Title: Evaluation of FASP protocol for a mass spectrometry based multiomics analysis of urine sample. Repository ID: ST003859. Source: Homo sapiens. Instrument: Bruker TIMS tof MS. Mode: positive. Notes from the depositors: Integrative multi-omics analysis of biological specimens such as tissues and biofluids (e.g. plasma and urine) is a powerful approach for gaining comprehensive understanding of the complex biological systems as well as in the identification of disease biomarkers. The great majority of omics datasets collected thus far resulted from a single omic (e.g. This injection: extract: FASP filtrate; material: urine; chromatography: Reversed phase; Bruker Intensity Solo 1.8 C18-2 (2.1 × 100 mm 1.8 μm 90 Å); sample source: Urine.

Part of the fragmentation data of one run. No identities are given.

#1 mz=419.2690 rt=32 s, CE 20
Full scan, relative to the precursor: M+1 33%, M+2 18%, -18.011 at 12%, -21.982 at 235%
large [20-100%]: m/z 302.8912,372.8794,419.2667
small [0-20%]: m/z 62.0357,97.9995,104.0333,105.0215,165.1649,203.1121,238.2178,263.2927,346.2140,363.8573,385.8191,401.1483,404.1792

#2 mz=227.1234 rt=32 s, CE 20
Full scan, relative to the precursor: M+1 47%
large [20-100%]: m/z 53.0365,56.9645,164.8882
small [0-20%]: m/z 69.1017,115.8722,158.9545,162.8301,178.8705,200.7714

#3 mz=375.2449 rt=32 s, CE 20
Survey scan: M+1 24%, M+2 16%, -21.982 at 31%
large [20-100%]: m/z 375.2441
small [0-20%]: m/z 44.9822,55.0203,75.0122,138.8806,172.2030,194.8792,234.1983,238.0480,257.9239,306.9167,314.1008,319.1068,319.9946,329.2887

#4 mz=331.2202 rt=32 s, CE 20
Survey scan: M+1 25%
large [20-100%]: m/z 57.0687,72.9370,113.9713,130.9747,132.9004,152.9141,154.8971,178.9233,190.9466
small [0-20%]: m/z 142.9140,194.2466,212.2579,220.8476,312.2262,314.1844

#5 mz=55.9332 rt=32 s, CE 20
large [20-100%]: m/z 55.9332
small [0-20%]: m/z 40.6893,52.1443

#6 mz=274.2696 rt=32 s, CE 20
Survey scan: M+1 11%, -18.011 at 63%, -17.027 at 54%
large [20-100%]: m/z 156.9775,170.0234,180.9847,194.9896,202.9956,250.9399,274.2688
small [0-20%]: m/z 108.1026,115.0649,217.1216,268.1091

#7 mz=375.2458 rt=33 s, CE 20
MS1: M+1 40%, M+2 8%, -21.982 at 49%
large [20-100%]: m/z 356.2402,375.2465
small [0-20%]: m/z 51.0155,87.0232,107.9980,197.9818,303.9474

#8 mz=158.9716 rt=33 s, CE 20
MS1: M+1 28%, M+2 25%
large [20-100%]: m/z 43.0184,55.9334,56.9410,95.0565

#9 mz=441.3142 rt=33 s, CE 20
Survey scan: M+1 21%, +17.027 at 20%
large [20-100%]: m/z 45.0322,223.0718
small [0-20%]: m/z 135.8302,138.8954,140.9069,256.0392,266.9626,291.2243,307.0216,315.1708,351.1151,354.3326,429.4458,432.3658

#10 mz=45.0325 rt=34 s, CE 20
large [20-100%]: m/z 43.4247

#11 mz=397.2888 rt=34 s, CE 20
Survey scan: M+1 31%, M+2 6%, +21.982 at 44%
large [20-100%]: m/z 41.0468,45.0332,53.0014,57.0715,61.0392,73.0261,121.0657,133.0838,135.0780,165.0863,204.9930,216.8564,216.9969,271.1470
small [0-20%]: m/z 67.9386,117.0714,117.8891,141.8188,158.0878,272.9952,276.0942,307.3519,315.9085,353.4042,385.8870,387.0735

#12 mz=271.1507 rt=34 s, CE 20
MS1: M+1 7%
large [20-100%]: m/z 45.0327,193.0650,245.9580
small [0-20%]: m/z 49.9280,71.0343,139.9068,177.1593,203.1166,240.0479,267.0524

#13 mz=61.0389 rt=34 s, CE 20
large [20-100%]: m/z 51.9198

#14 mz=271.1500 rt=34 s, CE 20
large [20-100%]: m/z 66.9484,80.9442,138.9767,160.9083,162.8958,254.2423
small [0-20%]: m/z 81.8790,92.8655,217.2328

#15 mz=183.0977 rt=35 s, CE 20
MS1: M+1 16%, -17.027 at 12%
large [20-100%]: m/z 67.0537,87.0672,140.9757,177.8650

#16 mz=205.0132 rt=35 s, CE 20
large [20-100%]: m/z 84.9581,140.0794
small [0-20%]: m/z 103.9083,123.1463,199.1357

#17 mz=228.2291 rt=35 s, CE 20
large [20-100%]: m/z 45.0345,121.0640,202.0385
small [0-20%]: m/z 67.9243,127.0417,133.9937,162.1409,182.8060

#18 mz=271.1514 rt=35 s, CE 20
large [20-100%]: m/z 45.0330,70.0729,130.9789,134.9163,139.9758,148.9461
small [0-20%]: m/z 89.1236,89.9981,209.9969

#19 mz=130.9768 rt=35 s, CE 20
large [20-100%]: m/z 87.5725,89.7612,100.0987,106.2120,109.5586

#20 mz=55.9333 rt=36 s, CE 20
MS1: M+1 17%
large [20-100%]: m/z 55.9337
small [0-20%]: m/z 41.9399,45.3026,48.5406

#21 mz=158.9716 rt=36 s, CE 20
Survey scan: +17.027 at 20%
large [20-100%]: m/z 43.0164,55.9347,56.9415,56.9613,70.9551,71.9272

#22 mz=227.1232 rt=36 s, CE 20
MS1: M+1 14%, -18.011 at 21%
large [20-100%]: m/z 45.0322
small [0-20%]: m/z 48.9686,49.9379,54.9783,94.0903,99.0416,184.1685,211.1510

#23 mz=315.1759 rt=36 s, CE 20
large [20-100%]: m/z 45.0330,117.0666,173.9642
small [0-20%]: m/z 49.0589,75.9462,155.9882,234.2825,238.2954,244.8175,255.8883

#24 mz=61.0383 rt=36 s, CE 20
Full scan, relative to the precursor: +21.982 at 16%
large [20-100%]: m/z 58.8841

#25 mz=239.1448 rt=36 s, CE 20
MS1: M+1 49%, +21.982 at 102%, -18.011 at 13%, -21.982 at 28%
large [20-100%]: m/z 45.0332

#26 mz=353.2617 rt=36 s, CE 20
large [20-100%]: m/z 57.0686,121.0635
small [0-20%]: m/z 202.2216,230.8812,250.2155,287.9234,317.3404

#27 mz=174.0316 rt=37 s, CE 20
large [20-100%]: m/z 55.9344,66.4659,69.3096,84.4128,86.2406,93.3599,102.6687,120.4094,133.7827,171.8732

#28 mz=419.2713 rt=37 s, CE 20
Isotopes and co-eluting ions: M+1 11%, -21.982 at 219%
large [20-100%]: m/z 53.9968,58.9638,61.0517,62.0368,97.9964,147.9901,168.1822,173.0125,179.9420,207.1686,280.2991,335.9124,343.3540,345.8164,348.7865,355.6771,370.7916,396.4246,402.1090,409.3524,419.2723

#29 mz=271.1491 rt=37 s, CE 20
large [20-100%]: m/z 55.0541,171.1476,212.9985,254.2454,255.0068,255.2474
small [0-20%]: m/z 69.0168,86.9734,188.0839,206.1022,263.2774

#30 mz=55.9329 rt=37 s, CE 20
large [20-100%]: m/z 55.9321
small [0-20%]: m/z 51.7071

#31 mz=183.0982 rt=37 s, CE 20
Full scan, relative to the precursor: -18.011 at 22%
large [20-100%]: m/z 47.6816,48.0513,48.9532,74.3900,98.5448,102.9014,103.6873,116.1735,116.5669,119.3871,139.5166,154.7540,164.6966,171.5724,178.7318

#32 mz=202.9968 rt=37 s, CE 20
large [20-100%]: m/z 48.6107,55.9343,64.0787,67.9319,84.1242,114.3646,133.4049,159.3789,173.3765

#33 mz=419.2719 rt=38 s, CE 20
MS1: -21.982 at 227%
large [20-100%]: m/z 40.9615,285.9058,419.2658
small [0-20%]: m/z 44.0170,126.0480,162.8902,225.8412,283.8389,305.7228,312.2878,388.9869,396.0304,402.9352

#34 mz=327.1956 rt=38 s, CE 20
large [20-100%]: m/z 204.9957,222.9711,225.0007,235.1270,241.9508
small [0-20%]: m/z 40.9534,74.9441,150.9995,155.9882,241.1914,269.2685,282.7569,293.1528

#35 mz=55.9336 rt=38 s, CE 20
large [20-100%]: m/z 41.3294,53.7937

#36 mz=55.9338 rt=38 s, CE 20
large [20-100%]: m/z 47.2765,47.7793,51.4114,55.9345

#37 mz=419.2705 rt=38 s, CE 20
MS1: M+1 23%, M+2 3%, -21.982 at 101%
large [20-100%]: m/z 275.8514,341.3036,419.2705
small [0-20%]: m/z 97.9186,169.0966,288.0728,318.9580,329.0805,377.1775,385.1032,392.8340

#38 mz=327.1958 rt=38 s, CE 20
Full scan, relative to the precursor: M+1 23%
large [20-100%]: m/z 45.0329,53.9392,57.0720,149.9082,210.9276,224.8791
small [0-20%]: m/z 125.9775,154.1465,187.1023

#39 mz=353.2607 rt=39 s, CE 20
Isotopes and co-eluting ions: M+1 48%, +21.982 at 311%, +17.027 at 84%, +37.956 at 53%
large [20-100%]: m/z 46.0641,103.0740,121.0605,160.9164,227.1204
small [0-20%]: m/z 46.9077,125.0934,193.0743,217.1609,225.7562,329.2658

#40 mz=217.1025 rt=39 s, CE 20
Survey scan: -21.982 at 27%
large [20-100%]: m/z 55.9335,56.9409,70.9552,101.9391,149.0011,149.9587,161.0382,176.9799
small [0-20%]: m/z 91.0059,109.1345
